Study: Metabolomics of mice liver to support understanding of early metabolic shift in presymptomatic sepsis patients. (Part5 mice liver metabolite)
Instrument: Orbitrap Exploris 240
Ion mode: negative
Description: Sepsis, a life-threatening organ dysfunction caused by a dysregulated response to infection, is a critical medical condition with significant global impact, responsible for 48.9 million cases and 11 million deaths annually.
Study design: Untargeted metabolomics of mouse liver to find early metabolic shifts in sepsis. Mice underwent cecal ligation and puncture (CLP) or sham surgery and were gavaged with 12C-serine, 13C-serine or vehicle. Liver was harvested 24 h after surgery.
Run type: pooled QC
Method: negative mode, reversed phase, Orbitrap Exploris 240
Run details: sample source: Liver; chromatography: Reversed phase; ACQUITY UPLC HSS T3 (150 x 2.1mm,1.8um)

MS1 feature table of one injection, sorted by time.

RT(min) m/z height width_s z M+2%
0.80 195.811 5.1e4 28 - -
0.83 187.874 2.2e5 39 - -
0.83 123.902 1.8e5 59 - -
0.83 219.863 1.8e5 39 - -
0.83 238.875 1.3e5 37 - -
0.83 265.890 9.0e4 20 - -
0.83 148.879 8.7e4 43 - -
0.83 275.919 7.5e4 32 - -
0.83 352.853 7.2e4 51 - -
0.83 145.881 7.1e4 39 - -
0.83 165.844 6.8e4 37 - -
0.83 122.894 5.5e4 44 - -
0.83 309.856 4.2e4 42 - -
0.84 163.847 1.9e5 37 - -
0.84 161.850 1.8e5 38 - -
0.84 189.871 1.7e5 39 - -
0.84 129.867 1.6e5 38 - -
0.84 223.902 1.4e5 46 - -
0.84 213.873 1.2e5 38 - -
0.84 102.934 7.8e4 12 - -
0.84 141.913 5.1e4 45 - -
0.84 283.856 4.7e4 20 - -
0.84 230.843 4.3e4 34 - -
0.86 252.916 8.8e4 36 - -
0.86 293.885 8.2e4 21 - -
0.86 226.901 7.9e4 45 - -
0.86 228.846 6.8e4 36 - -
0.86 242.888 6.1e4 39 - -
0.86 210.879 5.6e4 21 - -
0.86 500.785 4.3e4 30 - -
0.86 216.870 4.1e4 27 - -
0.86 195.907 3.9e4 42 - -
0.90 145.941 4.8e4 12 - -
0.91 334.838 1.1e5 7 1 42
0.91 138.907 6.3e4 10 - -
0.91 197.890 5.3e4 7 - -
0.91 153.900 5.1e4 6 - -
0.91 232.764 5.0e4 8 - -
0.91 149.887 4.3e4 7 - -
0.91 482.790 4.0e4 8 1 -
0.91 207.918 3.9e4 7 - -
0.91 248.887 3.8e4 7 - -
0.91 215.926 3.7e4 7 - -
0.92 160.842 2.0e5 7 - -
0.92 126.881 1.5e5 7 - -
0.92 221.842 1.1e5 47 - -
0.92 128.878 1.0e5 6 - -
0.92 231.871 9.6e4 60 - -
0.92 164.836 6.4e4 12 - -
0.92 138.860 4.7e4 7 - -
0.92 185.845 4.0e4 6 - -
0.94 162.839 2.0e5 7 - -
0.94 219.845 1.7e5 45 - -
0.94 187.861 8.0e4 6 - -
0.94 181.907 3.7e4 13 - -
0.96 229.874 2.4e5 61 - -
0.96 183.848 5.8e4 6 - -
0.96 178.880 5.1e4 8 - -
0.96 189.858 4.5e4 6 - -
0.96 265.851 4.4e4 42 - -
0.96 92.920 3.8e4 10 - -
0.98 246.965 6.3e4 8 - -
0.99 134.988 2.5e5 11 - -
0.99 256.955 1.7e5 7 - -
0.99 210.950 5.9e4 6 - -
0.99 208.977 4.1e4 3 - -
1.00 294.880 1.3e5 4 1 -
1.00 317.886 4.5e4 3 - -
1.00 297.878 3.8e4 4 - -
1.01 304.909 2.7e5 5 1 28
1.01 312.903 2.3e5 2 - -
1.01 179.936 2.1e5 47 - -
1.01 306.869 2.1e5 4 - -
1.01 418.894 1.9e5 3 1 27
1.01 320.886 1.9e5 4 - -
1.01 233.931 1.8e5 56 1 -
1.01 143.935 1.5e5 62 - -
1.01 178.949 1.4e5 3 - -
1.01 314.900 1.4e5 2 - -
1.01 434.867 1.4e5 4 1 -
1.01 154.933 1.1e5 3 - -
1.01 275.906 1.0e5 6 - -
1.01 110.943 1.0e5 3 - -
1.01 386.939 1.0e5 3 - -
1.01 274.879 9.3e4 2 - -
1.01 316.899 9.1e4 2 - -
1.01 144.904 8.9e4 3 - -
1.01 289.949 8.6e4 3 - -
1.01 404.914 8.1e4 3 - -
1.01 548.851 7.9e4 3 - -
1.01 156.930 7.1e4 3 - -
1.01 190.891 6.7e4 3 - -
1.01 173.926 6.7e4 5 - -
1.01 116.986 5.8e4 3 - -
1.01 365.884 5.8e4 6 - -
1.01 115.990 5.7e4 3 - -
1.01 328.880 5.6e4 4 - -
1.01 102.911 5.5e4 3 - -
1.01 100.914 5.5e4 3 - -
1.01 112.940 5.3e4 3 - -
1.01 388.937 5.2e4 2 - -
1.01 85.947 5.2e4 5 - -
1.01 117.936 5.1e4 13 - -
1.01 161.926 5.0e4 15 - -
1.01 268.913 4.6e4 2 - -
1.01 149.937 4.4e4 2 - -
1.01 308.906 4.4e4 3 - -
1.01 564.825 4.2e4 3 - -
1.01 340.946 4.1e4 3 - -
1.01 312.917 3.7e4 4 - -
1.02 136.872 2.3e5 4 - -
1.02 134.875 2.0e5 4 - -
1.02 129.936 1.6e5 5 - -
1.02 180.862 1.6e5 3 - -
1.02 178.865 1.2e5 4 - -
1.02 138.869 8.1e4 4 - -
1.02 303.913 7.9e4 24 - -
1.02 188.894 7.2e4 3 - -
1.02 182.860 6.9e4 3 - -
1.02 205.936 6.3e4 7 - -
1.02 140.868 6.2e4 3 - -
1.02 450.843 4.9e4 4 - -
1.02 184.857 3.8e4 4 - -
1.04 248.904 9.5e4 41 - -
1.04 220.909 7.1e4 42 - -
1.04 193.839 5.8e4 2 - -
1.04 176.826 4.1e4 2 - -
1.04 159.878 3.9e4 3 - -
1.06 226.966 4.6e4 4 - -
1.07 131.083 1.1e5 3 - -
1.07 258.916 8.9e4 3 - -
1.08 176.936 1.7e5 3 - -
1.08 342.984 1.2e5 3 - -
1.08 196.894 8.3e4 4 - -
1.08 327.010 7.5e4 3 - -
1.08 232.130 6.5e4 3 - -
1.08 333.059 5.3e4 3 - -
1.08 192.929 5.0e4 4 - -
1.09 258.039 7.9e4 3 - -
1.09 273.038 5.7e4 5 - -
1.11 140.012 1.8e5 3 - -
1.11 289.033 1.6e5 3 - -
1.12 216.135 1.7e5 3 - -
1.12 225.062 1.7e5 3 - -
1.12 177.845 1.5e5 2 - -
1.12 201.071 1.5e5 3 - -
1.12 199.937 1.4e5 5 - -
1.12 138.860 1.2e5 5 - -
1.12 203.074 1.1e5 4 - -
1.13 127.870 2.5e5 3 - -
1.13 79.957 1.8e5 3 - -
1.13 215.868 1.7e5 3 - -
1.13 191.995 1.1e5 3 - -
1.13 88.040 1.1e5 5 - -
1.13 115.004 1.1e5 3 - -
1.14 255.822 2.6e5 4 - -
1.14 96.960 2.5e5 9 - -
1.14 217.865 1.0e5 3 - -
1.15 142.944 2.5e5 3 - -
1.15 191.067 2.1e5 3 - -
1.15 209.030 1.5e5 3 - -
1.15 310.941 1.2e5 3 - -
1.15 144.952 7.6e4 6 - -
1.15 130.936 4.3e4 3 - -
1.16 129.936 2.6e5 7 - -
1.16 103.004 2.0e5 5 - -
1.16 221.903 2.0e5 3 - -
1.16 177.913 2.0e5 3 - -
1.16 218.078 1.7e5 3 - -
1.16 133.014 1.4e5 5 - -
1.16 274.974 1.3e5 3 - -
1.16 108.012 1.3e5 3 - -
1.16 205.035 1.2e5 3 - -
1.16 233.971 1.1e5 3 - -
1.16 158.931 1.1e5 3 - -
1.16 173.009 9.7e4 6 - -
1.16 85.947 8.6e4 5 - -
1.16 203.937 7.9e4 3 - -
1.16 221.926 6.1e4 3 - -
1.16 159.947 4.5e4 3 - -
1.16 140.986 4.0e4 2 - -
1.17 558.065 2.2e5 7 - -
1.17 161.057 2.0e5 3 - -
1.17 274.141 1.3e5 5 - -
1.17 201.051 9.8e4 2 - -
1.18 289.974 1.9e5 3 - -
1.18 189.858 1.7e5 3 - -
1.18 248.922 1.2e5 3 - -
1.18 244.987 9.9e4 3 - -
1.18 198.061 9.9e4 4 - -
1.18 299.919 9.2e4 6 - -
1.18 576.076 9.1e4 3 - -
1.18 285.990 8.7e4 3 - -
1.18 230.941 4.3e4 3 - -
1.19 119.034 1.6e5 3 - -
1.19 258.979 1.6e5 3 - -
1.19 225.099 9.0e4 3 - -
1.19 159.030 5.1e4 3 - -
1.21 325.126 2.2e5 3 - -
1.21 242.052 1.8e5 5 - -
